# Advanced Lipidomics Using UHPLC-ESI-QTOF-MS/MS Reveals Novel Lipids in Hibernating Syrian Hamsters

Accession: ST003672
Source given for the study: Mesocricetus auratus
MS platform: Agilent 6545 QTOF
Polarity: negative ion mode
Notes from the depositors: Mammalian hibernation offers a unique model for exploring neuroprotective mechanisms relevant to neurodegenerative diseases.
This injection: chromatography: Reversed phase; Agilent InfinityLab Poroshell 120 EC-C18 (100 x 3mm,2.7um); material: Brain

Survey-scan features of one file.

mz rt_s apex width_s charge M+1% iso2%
289.087 74 1.2e3 6 - - -
405.285 74 8.7e2 6 - - -
465.309 74 5.1e2 13 - - -
403.269 75 7.9e2 12 - - -
343.246 75 7.3e2 7 - - -
257.239 75 4.9e2 6 - - -
185.155 76 2.0e3 4 - - -
217.003 76 1.3e3 18 - - -
243.196 76 1.1e3 5 - - -
208.097 78 1.5e3 4 - - -
169.086 79 5.5e2 8 - - -
537.343 79 7.0e2 41 - - -
591.293 79 5.4e2 4 - - -
319.227 80 2.1e3 9 1 26 -
389.255 80 1.8e3 3 1 27 -
507.331 80 9.3e2 3 - - -
400.306 81 1.5e3 4 1 41 -
416.301 81 6.4e2 14 - - -
379.246 82 2.3e3 4 1 29 -
429.298 82 2.0e3 4 1 25 -
395.239 82 1.2e3 10 - - -
461.250 82 6.6e2 3 - - -
479.322 82 5.2e2 20 - - -
377.231 82 7.8e2 6 - - -
257.211 82 7.2e2 4 - - -
279.232 83 7.1e2 4 - - -
611.319 84 6.1e2 5 - - -
597.304 84 6.2e2 2 - - -
211.171 84 5.2e2 2 - - -
309.173 85 1.1e3 4 - - -
429.287 85 7.2e2 10 - - -
371.243 85 5.8e2 14 - - -
223.206 85 6.1e2 4 - - -
327.253 85 5.2e2 12 - - -
317.211 86 2.4e3 3 1 24 -
685.320 86 1.4e3 4 1 40 -
538.315 86 9.1e2 10 - - -
312.171 86 6.4e2 9 - - -
433.296 86 1.3e3 5 - - -
666.059 86 8.1e2 4 1 68 -
257.238 86 6.9e2 6 - - -
355.284 86 5.5e2 4 - - -
539.319 86 5.4e2 9 - - -
315.252 87 7.5e2 7 - - -
485.311 88 5.0e2 4 - - -
415.271 88 3.2e3 4 1 34 -
522.319 88 1.1e3 5 - - -
311.259 88 8.9e2 11 - - -
523.324 88 6.5e2 6 - - -
311.168 88 2.6e3 10 - - -
323.259 88 1.9e3 7 1 30 -
494.288 88 9.8e2 4 - - -
309.243 88 7.9e2 11 - - -
637.336 90 5.5e2 4 - - -
597.302 90 4.9e2 3 - - -
271.227 90 1.9e3 3 - - -
400.306 90 1.4e3 4 - - -
432.305 90 4.9e2 4 - - -
353.199 90 8.5e2 3 - - -
509.347 90 7.3e2 4 - - -
520.303 90 7.2e2 5 - - -
401.306 91 6.9e2 4 - - -
594.305 91 6.4e2 4 - - -
99.023 91 5.7e2 3 - - -
287.222 92 5.2e2 7 - - -
65.001 92 5.0e2 10 - - -
424.268 92 4.9e2 3 - - -
608.319 92 4.9e2 3 - - -
666.059 92 1.5e3 7 1 49 -
367.249 92 1.2e3 13 - - -
711.336 92 7.4e2 3 1 48 -
415.284 94 7.1e2 4 - - -
271.223 94 5.2e2 2 - - -
258.215 94 8.1e2 4 - - -
403.269 94 7.9e2 5 - - -
119.924 94 5.5e2 6 - - -
312.255 94 6.9e2 2 - - -
293.212 95 3.0e3 7 1 21 -
523.268 95 1.9e3 3 - - -
322.246 95 7.0e2 4 - - -
253.082 95 5.8e2 32 - - -
319.229 95 5.3e2 6 - - -
524.271 96 5.9e2 5 - - -
384.275 96 1.3e3 3 - - -
321.243 97 3.0e3 12 - - -
648.351 97 6.0e2 5 - - -
594.339 98 8.8e2 3 - - -
704.341 98 7.4e2 4 - - -
239.067 98 5.3e2 8 - - -
358.250 98 4.9e2 28 - - -
362.291 98 9.5e2 3 - - -
120.039 98 5.9e2 17 - - -
493.352 98 5.0e2 11 - - -
271.227 98 1.4e3 3 - - -
123.968 98 1.2e3 37 - - -
369.263 99 7.7e2 8 - - -
634.336 99 6.3e2 4 - - -
225.185 100 2.1e3 6 1 17 -
682.392 100 9.1e2 3 1 31 -
668.378 100 6.5e2 3 - - -
461.290 100 5.1e2 6 - - -
447.309 100 2.5e3 4 1 36 -
606.304 101 6.0e2 4 - - -
101.933 101 4.9e2 27 - - -
650.366 101 7.0e2 6 - - -
364.960 101 5.7e2 86 - - -
433.316 101 2.6e3 8 1 30 18
678.326 101 1.7e3 4 1 32 -
549.282 101 9.8e2 4 1 50 -
315.253 101 7.6e2 6 - - -
117.019 101 5.5e2 20 - - -
379.247 101 4.9e2 7 - - -
281.211 102 1.3e3 5 - - -
342.272 102 9.2e2 12 - - -
353.233 102 7.7e2 7 - - -
551.298 103 1.2e3 5 1 40 -
221.154 104 1.0e3 4 - - -
441.203 104 8.4e2 4 - - -
329.231 104 7.6e2 7 - - -
366.264 104 2.7e3 4 1 22 -
293.178 104 1.6e3 5 - - -
417.321 104 7.8e2 27 - - -
326.187 104 6.4e2 10 - - -
119.924 104 5.6e2 10 - - -
410.290 105 1.1e3 6 1 30 -
563.299 105 2.4e3 5 1 34 -
429.298 106 1.5e3 4 1 32 -
626.330 106 9.1e2 4 - - -
325.238 107 3.3e3 5 1 19 -
296.230 107 1.7e3 6 - - -
565.313 107 9.3e2 4 1 41 -
636.386 107 5.3e2 2 - - -
640.345 107 5.2e2 5 - - -
421.236 107 6.9e2 8 - - -
497.325 108 2.1e3 4 1 29 -
431.281 108 2.7e3 5 1 29 -
180.940 108 5.6e2 20 - - -
453.321 108 8.4e2 4 - - -
594.341 109 3.0e3 4 1 41 -
101.967 109 1.1e3 22 - - -
676.345 109 7.1e2 3 1 35 -
787.388 109 7.9e2 4 - - -
383.290 109 5.0e2 3 - - -
226.164 109 7.3e2 7 - - -
381.264 110 1.0e3 15 1 32 -
459.311 110 1.5e3 4 1 40 -
124.966 110 1.0e3 50 - - -
477.320 110 8.7e2 3 - - -
475.324 110 5.1e2 5 - - -
531.330 111 1.2e3 4 - - -
577.314 111 1.1e3 4 - - -
605.309 111 7.4e2 3 - - -
343.248 111 6.0e2 4 - - -
399.270 112 1.2e3 79 - - -
690.359 112 8.9e2 6 1 56 -
619.326 112 8.1e2 3 - - -
319.229 112 7.5e2 12 - - -
613.333 112 6.1e2 4 - - -
385.259 112 5.3e2 4 - - -
579.329 112 9.6e2 4 - - -
680.341 113 1.4e3 6 1 41 19
450.262 113 9.4e2 4 - - -
317.230 113 8.3e2 4 - - -
593.344 113 4.9e2 2 - - -
392.280 114 2.9e3 5 1 24 -
326.270 114 1.0e3 4 - - -
698.352 115 1.4e3 6 1 34 -
650.404 115 8.0e2 4 - - -
251.237 115 7.6e2 6 - - -
417.287 115 2.2e3 4 1 39 -
622.370 115 5.3e2 4 - - -
362.237 116 1.8e3 5 - - -
377.230 116 5.1e2 5 - - -
339.253 117 1.5e3 8 1 35 -
720.373 117 6.4e2 6 - - -
282.957 118 1.0e3 32 - - -
574.276 118 9.8e2 5 - - -
620.356 118 5.3e2 4 - - -
566.309 118 3.3e3 4 1 33 -
102.965 118 7.9e2 71 - - -
588.291 118 7.3e2 4 - - -
636.387 119 1.1e3 5 1 35 -
445.295 119 7.9e2 7 - - -
388.267 119 5.4e2 5 - - -
593.345 119 1.0e3 4 - - -
407.316 119 9.9e2 4 - - -
285.243 119 7.6e2 5 - - -
634.372 119 6.8e2 5 - - -
431.303 120 3.1e3 4 1 25 -
447.311 120 1.8e3 8 - - -
373.270 120 1.0e3 5 - - -
453.319 121 7.2e2 4 - - -
415.306 121 6.5e2 6 - - -
411.275 121 5.8e2 6 - - -
239.201 121 1.7e3 7 1 21 -
433.318 121 1.2e3 5 - - -
639.350 122 7.2e2 4 1 42 -
571.288 122 1.3e3 4 1 34 -
337.205 123 6.8e2 5 - - -
167.975 123 1.2e3 48 - - -
